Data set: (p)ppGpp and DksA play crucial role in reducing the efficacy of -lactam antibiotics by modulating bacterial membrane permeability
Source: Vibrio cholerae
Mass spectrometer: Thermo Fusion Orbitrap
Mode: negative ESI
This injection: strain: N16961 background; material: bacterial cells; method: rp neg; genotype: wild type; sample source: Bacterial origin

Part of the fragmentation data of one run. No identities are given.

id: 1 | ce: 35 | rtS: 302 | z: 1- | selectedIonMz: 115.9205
质荷比,相对强度
56.784,69
59.458,62
69.525,75
92.141,70
99.926,100
$$$$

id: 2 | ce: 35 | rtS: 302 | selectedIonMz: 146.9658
质荷比,相对强度
61.988,100
$$$$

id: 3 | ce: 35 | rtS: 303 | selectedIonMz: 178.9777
质荷比,相对强度
60.971,10
67.897,10
90.998,100
134.988,67
144.979,12
159.207,12
178.978,11
$$$$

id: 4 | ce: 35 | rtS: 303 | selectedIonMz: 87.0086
质荷比,相对强度
50.145,100
52.507,94
56.984,96
70.686,94
$$$$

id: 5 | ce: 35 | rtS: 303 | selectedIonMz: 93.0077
质荷比,相对强度
58.716,88
61.464,100
75.095,95
79.556,88
$$$$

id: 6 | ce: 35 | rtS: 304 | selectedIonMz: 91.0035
质荷比,相对强度
59.861,83
65.012,100
88.987,83
$$$$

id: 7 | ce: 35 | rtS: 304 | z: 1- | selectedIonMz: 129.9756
质荷比,相对强度
61.988,100
$$$$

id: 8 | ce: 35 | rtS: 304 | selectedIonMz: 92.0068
质荷比,相对强度
53.453,78
54.109,90
55.777,91
56.162,96
59.356,96
61.588,79
67.246,90
69.965,100
70.051,96
77.961,98
$$$$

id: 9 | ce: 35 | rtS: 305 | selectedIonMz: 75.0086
质荷比,相对强度
51.274,12
51.813,13
71.431,18
75.008,100
$$$$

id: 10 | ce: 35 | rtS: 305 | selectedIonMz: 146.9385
质荷比,相对强度
61.988,100
$$$$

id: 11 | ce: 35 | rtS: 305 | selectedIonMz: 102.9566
质荷比,相对强度
91.477,96
97.380,86
99.216,100
100.583,81
$$$$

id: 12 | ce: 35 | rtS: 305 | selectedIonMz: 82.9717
质荷比,相对强度
54.147,83
54.596,87
56.448,90
59.705,76
61.549,77
62.835,100
69.959,97
$$$$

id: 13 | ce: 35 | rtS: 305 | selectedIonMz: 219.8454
质荷比,相对强度
122.894,62
129.867,64
197.952,72
219.846,100
$$$$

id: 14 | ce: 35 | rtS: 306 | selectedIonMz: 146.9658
质荷比,相对强度
61.988,100
$$$$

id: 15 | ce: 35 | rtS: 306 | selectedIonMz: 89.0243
质荷比,相对强度
53.710,11
61.730,13
89.024,100
$$$$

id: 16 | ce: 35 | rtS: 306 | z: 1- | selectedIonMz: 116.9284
质荷比,相对强度
51.644,5
61.140,5
64.833,5
65.143,5
72.115,5
73.029,20
79.662,4
99.926,100
110.276,5
116.928,70
$$$$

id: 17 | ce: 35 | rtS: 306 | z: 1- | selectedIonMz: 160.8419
质荷比,相对强度
59.037,18
92.928,23
132.981,20
160.842,100
$$$$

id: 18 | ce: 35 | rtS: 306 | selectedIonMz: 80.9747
质荷比,相对强度
58.898,87
59.135,86
60.120,100
60.787,83
61.741,96
70.258,92
70.888,92
76.086,89
$$$$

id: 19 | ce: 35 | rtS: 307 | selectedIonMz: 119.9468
质荷比,相对强度
61.188,9
61.988,100
62.341,10
68.818,10
72.065,10
80.151,9
84.719,9
103.820,10
$$$$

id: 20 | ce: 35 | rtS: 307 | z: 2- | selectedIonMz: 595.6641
质荷比,相对强度
78.959,39
158.925,21
272.956,12
324.095,24
384.984,11
392.082,13
402.995,29
595.663,100
603.266,12
788.332,12
$$$$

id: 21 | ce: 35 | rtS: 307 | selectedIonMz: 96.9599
质荷比,相对强度
78.959,100
79.957,48
82.108,7
96.960,94
$$$$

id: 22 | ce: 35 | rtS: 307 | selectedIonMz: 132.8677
质荷比,相对强度
66.885,22
89.900,24
115.920,29
132.867,100
$$$$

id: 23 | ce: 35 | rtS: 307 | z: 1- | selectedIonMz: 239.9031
质荷比,相对强度
58.944,65
73.876,55
121.993,56
149.977,78
149.984,64
149.991,100
150.019,57
157.026,65
$$$$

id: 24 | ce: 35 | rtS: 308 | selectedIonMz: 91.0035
质荷比,相对强度
80.666,100
$$$$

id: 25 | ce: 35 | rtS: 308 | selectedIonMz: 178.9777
质荷比,相对强度
61.004,13
68.954,12
73.894,11
90.998,100
134.988,90
135.962,13
$$$$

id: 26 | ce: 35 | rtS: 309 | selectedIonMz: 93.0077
质荷比,相对强度
56.771,98
65.192,100
$$$$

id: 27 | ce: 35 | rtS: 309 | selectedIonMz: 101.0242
质荷比,相对强度
53.168,97
59.680,94
74.772,90
91.053,100
$$$$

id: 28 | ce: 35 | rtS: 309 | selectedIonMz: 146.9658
质荷比,相对强度
61.988,100
$$$$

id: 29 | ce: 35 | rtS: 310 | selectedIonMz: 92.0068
质荷比,相对强度
52.502,82
54.036,82
58.655,81
64.677,100
65.014,80
66.108,79
$$$$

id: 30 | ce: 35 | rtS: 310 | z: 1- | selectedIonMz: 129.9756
质荷比,相对强度
61.988,100
$$$$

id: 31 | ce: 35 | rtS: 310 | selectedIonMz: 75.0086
质荷比,相对强度
58.849,23
65.631,15
69.851,15
72.050,15
75.008,100
$$$$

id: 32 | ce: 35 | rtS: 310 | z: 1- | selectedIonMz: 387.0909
质荷比,相对强度
61.988,100
63.017,8
77.044,6
132.073,6
$$$$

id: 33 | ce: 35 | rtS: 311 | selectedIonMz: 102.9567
质荷比,相对强度
52.948,93
53.688,99
56.359,92
56.673,81
61.483,84
63.185,87
67.197,80
82.367,99
93.870,100
$$$$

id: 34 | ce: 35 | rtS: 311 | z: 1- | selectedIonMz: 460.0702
质荷比,相对强度
52.896,33
59.957,34
149.984,35
149.999,40
150.006,44
150.042,94
324.095,100
336.955,33
421.870,36
425.418,40
$$$$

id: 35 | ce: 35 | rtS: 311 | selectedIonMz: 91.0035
质荷比,相对强度
53.276,89
54.310,83
56.121,85
58.644,84
62.121,92
64.806,84
68.511,83
68.622,86
73.063,100
$$$$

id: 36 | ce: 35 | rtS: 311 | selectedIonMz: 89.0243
质荷比,相对强度
53.781,15
89.024,100
$$$$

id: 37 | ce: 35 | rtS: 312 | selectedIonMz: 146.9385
质荷比,相对强度
61.988,100
$$$$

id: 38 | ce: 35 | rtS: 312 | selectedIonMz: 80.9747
质荷比,相对强度
52.007,95
57.424,89
74.876,100
$$$$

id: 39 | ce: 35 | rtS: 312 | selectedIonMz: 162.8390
质荷比,相对强度
61.988,28
133.171,21
135.045,23
152.173,21
162.839,100
$$$$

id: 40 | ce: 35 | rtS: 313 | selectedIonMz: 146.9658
质荷比,相对强度
61.988,100
$$$$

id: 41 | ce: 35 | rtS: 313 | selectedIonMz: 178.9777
质荷比,相对强度
56.915,10
79.024,13
81.047,12
90.998,100
134.988,93
137.967,13
162.131,11
$$$$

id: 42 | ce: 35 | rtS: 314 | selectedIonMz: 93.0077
质荷比,相对强度
54.300,87
56.751,87
58.915,100
61.597,79
$$$$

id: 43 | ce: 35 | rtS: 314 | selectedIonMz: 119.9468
质荷比,相对强度
51.013,8
61.988,100
78.945,8
91.002,8
103.945,7
$$$$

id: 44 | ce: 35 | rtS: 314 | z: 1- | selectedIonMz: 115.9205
质荷比,相对强度
69.323,77
70.570,78
81.259,96
98.465,78
99.478,81
99.926,100
101.591,82
102.772,73
113.379,81
$$$$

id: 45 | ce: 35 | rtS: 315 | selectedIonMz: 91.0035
质荷比,相对强度
52.787,100
53.380,89
61.351,91
71.014,93
78.625,78
82.491,76
87.164,79
$$$$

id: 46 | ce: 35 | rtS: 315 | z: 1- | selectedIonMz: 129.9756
质荷比,相对强度
61.988,100
$$$$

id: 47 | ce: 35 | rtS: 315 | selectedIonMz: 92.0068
质荷比,相对强度
53.855,89
55.784,83
56.118,100
56.147,83
58.327,91
66.092,87
69.292,89
73.362,98
$$$$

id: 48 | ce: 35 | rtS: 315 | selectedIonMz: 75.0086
质荷比,相对强度
50.437,16
58.402,15
59.265,17
64.601,16
64.961,16
66.604,17
68.367,15
75.008,100
$$$$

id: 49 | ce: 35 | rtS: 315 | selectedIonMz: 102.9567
质荷比,相对强度
50.073,80
54.796,87
55.514,84
71.584,82
71.623,79
73.033,80
87.268,88
96.120,100
$$$$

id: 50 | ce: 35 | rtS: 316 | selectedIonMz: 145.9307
质荷比,相对强度
51.994,40
61.988,100
67.968,26
90.043,22
$$$$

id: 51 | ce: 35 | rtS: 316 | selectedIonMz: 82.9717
质荷比,相对强度
62.981,88
65.502,82
70.492,100
73.625,96
$$$$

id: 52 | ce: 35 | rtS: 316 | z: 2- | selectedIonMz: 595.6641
质荷比,相对强度
78.959,42
127.096,17
158.925,30
173.543,34
188.096,15
384.985,20
402.996,30
442.194,18
478.347,17
595.664,100
$$$$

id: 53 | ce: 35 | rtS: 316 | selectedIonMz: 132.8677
质荷比,相对强度
87.008,51
92.971,36
114.880,38
125.902,34
132.867,100
$$$$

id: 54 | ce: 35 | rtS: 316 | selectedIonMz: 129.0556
质荷比,相对强度
60.038,72
61.988,100
69.881,76
$$$$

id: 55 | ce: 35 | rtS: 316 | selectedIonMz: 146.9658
质荷比,相对强度
61.988,100
$$$$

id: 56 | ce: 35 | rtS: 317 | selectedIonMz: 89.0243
质荷比,相对强度
53.663,14
63.819,12
65.303,12
72.360,12
73.841,12
79.831,11
80.469,15
89.024,100
$$$$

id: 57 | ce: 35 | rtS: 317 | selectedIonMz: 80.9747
质荷比,相对强度
56.434,83
63.670,86
63.874,100
$$$$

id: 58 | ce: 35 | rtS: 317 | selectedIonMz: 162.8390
质荷比,相对强度
50.937,18
51.984,18
61.988,22
74.927,18
74.930,18
90.950,18
98.021,19
109.931,18
118.992,32
162.839,100
$$$$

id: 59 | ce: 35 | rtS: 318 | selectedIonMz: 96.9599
质荷比,相对强度
78.925,6
78.959,100
79.957,40
96.960,89
$$$$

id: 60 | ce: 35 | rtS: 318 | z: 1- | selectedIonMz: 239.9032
质荷比,相对强度
75.910,69
124.919,67
142.017,68
149.986,100
150.000,75
150.016,99
185.105,75
187.895,70
223.749,74
$$$$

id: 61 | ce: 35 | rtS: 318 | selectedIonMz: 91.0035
质荷比,相对强度
50.516,90
52.716,83
62.343,92
63.087,85
70.026,100
77.034,86
78.854,84
85.136,92
86.424,86
$$$$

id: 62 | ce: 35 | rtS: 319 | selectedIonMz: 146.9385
质荷比,相对强度
61.988,100
$$$$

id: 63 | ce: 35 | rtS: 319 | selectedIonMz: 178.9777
质荷比,相对强度
51.987,14
90.998,100
122.959,14
134.988,96
159.113,15
$$$$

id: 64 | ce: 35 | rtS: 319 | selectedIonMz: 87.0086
质荷比,相对强度
53.053,95
63.906,90
65.918,100
$$$$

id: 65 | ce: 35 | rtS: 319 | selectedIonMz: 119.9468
质荷比,相对强度
53.481,9
60.795,8
61.988,100
65.728,9
71.206,9
85.465,10
94.304,9
115.170,8
$$$$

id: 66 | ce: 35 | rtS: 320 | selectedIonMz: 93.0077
质荷比,相对强度
52.765,69
58.833,76
63.008,76
64.825,73
70.321,67
70.328,87
72.007,78
73.706,100
84.257,78
$$$$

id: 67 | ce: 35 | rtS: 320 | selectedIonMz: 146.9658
质荷比,相对强度
61.988,100
$$$$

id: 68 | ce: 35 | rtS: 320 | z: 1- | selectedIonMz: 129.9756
质荷比,相对强度
61.988,100
$$$$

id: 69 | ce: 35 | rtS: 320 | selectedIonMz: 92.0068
质荷比,相对强度
54.198,100
57.896,83
59.215,79
62.014,88
62.648,76
70.240,90
74.045,83
74.548,98
74.788,81
$$$$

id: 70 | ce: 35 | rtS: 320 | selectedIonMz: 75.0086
质荷比,相对强度
53.015,13
61.467,13
61.528,15
66.947,13
70.090,14
75.009,100
$$$$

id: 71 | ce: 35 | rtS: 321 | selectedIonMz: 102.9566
质荷比,相对强度
52.375,82
54.763,91
62.616,77
67.739,81
68.629,85
83.640,72
92.370,100
$$$$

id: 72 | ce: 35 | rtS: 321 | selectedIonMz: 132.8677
质荷比,相对强度
56.997,23
76.105,25
87.008,27
115.920,31
132.867,100
$$$$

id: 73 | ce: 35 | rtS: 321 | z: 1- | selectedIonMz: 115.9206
质荷比,相对强度
55.781,80
60.057,83
60.132,76
70.196,100
80.314,84
81.353,82
94.537,75
106.461,81
113.244,85
$$$$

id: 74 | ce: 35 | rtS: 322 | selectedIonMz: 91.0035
质荷比,相对强度
58.214,77
73.544,79
80.039,100
85.821,87
85.901,83
87.259,83
$$$$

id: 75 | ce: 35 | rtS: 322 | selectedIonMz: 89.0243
质荷比,相对强度
51.322,11
57.407,11
60.886,12
89.024,100
$$$$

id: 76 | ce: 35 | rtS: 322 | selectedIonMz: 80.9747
质荷比,相对强度
68.684,92
76.645,100
$$$$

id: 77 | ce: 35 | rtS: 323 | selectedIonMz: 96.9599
质荷比,相对强度
71.939,7
78.959,82
79.957,50
91.004,8
94.977,8
96.960,100
$$$$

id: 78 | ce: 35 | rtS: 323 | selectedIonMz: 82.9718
质荷比,相对强度
56.329,93
59.438,100
60.716,83
62.312,87
71.920,80
74.979,92
$$$$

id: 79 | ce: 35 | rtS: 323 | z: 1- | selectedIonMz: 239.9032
质荷比,相对强度
50.622,75
69.460,79
74.553,84
88.975,83
105.425,87
109.752,78
130.301,87
152.000,100
170.262,86
$$$$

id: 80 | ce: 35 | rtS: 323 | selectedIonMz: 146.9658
质荷比,相对强度
61.988,100
$$$$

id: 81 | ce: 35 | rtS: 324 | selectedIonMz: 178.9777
质荷比,相对强度
89.987,11
90.998,100
127.165,11
134.988,100
146.139,13
178.978,14
$$$$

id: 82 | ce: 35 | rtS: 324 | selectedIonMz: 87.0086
质荷比,相对强度
54.883,85
56.154,84
56.402,90
56.727,94
63.136,88
64.156,99
67.522,86
72.789,90
78.759,100
$$$$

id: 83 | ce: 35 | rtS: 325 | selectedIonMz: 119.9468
质荷比,相对强度
51.532,7
51.995,11
56.478,7
59.746,7
61.988,100
62.081,9
73.837,7
106.602,7
$$$$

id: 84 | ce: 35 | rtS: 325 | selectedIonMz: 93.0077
质荷比,相对强度
52.795,100
54.695,88
70.335,92
74.770,95
83.882,99
84.038,99
$$$$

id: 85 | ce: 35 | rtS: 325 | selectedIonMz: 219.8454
质荷比,相对强度
173.140,92
211.782,100
219.845,97
$$$$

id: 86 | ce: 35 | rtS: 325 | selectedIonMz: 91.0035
质荷比,相对强度
50.968,97
53.816,71
57.512,66
63.836,100
69.334,72
71.163,68
79.148,71
$$$$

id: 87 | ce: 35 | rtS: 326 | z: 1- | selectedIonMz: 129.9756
质荷比,相对强度
61.988,100
$$$$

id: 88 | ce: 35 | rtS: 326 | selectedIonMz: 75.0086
质荷比,相对强度
50.229,16
50.442,13
50.990,15
52.038,14
56.379,20
56.406,15
63.794,15
75.009,100
$$$$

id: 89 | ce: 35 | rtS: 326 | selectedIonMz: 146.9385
质荷比,相对强度
61.988,100
$$$$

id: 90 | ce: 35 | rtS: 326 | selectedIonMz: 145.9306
质荷比,相对强度
56.424,23
57.273,22
57.447,27
61.988,100
82.478,27
89.563,24
133.775,26
$$$$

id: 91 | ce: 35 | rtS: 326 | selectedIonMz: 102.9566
质荷比,相对强度
53.523,90
54.154,100
64.214,79
64.360,93
67.641,94
72.815,75
75.336,80
77.460,88
84.811,77
$$$$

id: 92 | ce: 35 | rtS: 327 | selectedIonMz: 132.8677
质荷比,相对强度
68.766,27
87.226,23
87.959,25
89.130,24
93.512,25
95.355,22
123.065,33
132.867,100
$$$$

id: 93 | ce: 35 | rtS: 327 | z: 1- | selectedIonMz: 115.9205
质荷比,相对强度
66.794,48
68.992,47
99.925,100
115.920,50
$$$$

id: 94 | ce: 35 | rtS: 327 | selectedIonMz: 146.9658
质荷比,相对强度
61.988,100
$$$$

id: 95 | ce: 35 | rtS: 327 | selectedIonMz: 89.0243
质荷比,相对强度
60.500,12
61.881,15
64.638,12
77.151,12
83.810,12
85.209,15
89.024,100
$$$$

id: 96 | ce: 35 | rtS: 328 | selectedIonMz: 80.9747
质荷比,相对强度
52.271,100
61.742,77
74.014,81
$$$$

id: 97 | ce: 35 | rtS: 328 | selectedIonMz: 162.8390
质荷比,相对强度
61.988,45
118.157,18
118.992,26
123.832,16
162.839,100
$$$$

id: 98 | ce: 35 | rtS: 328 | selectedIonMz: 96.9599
质荷比,相对强度
78.959,78
79.957,41
94.965,6
96.960,100
$$$$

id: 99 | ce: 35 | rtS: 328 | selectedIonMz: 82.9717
质荷比,相对强度
51.195,100
63.551,87
69.259,81
69.974,95
$$$$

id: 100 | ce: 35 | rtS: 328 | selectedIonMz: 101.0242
质荷比,相对强度
56.400,84
56.464,82
61.347,84
63.524,81
70.041,87
70.578,89
101.024,100
$$$$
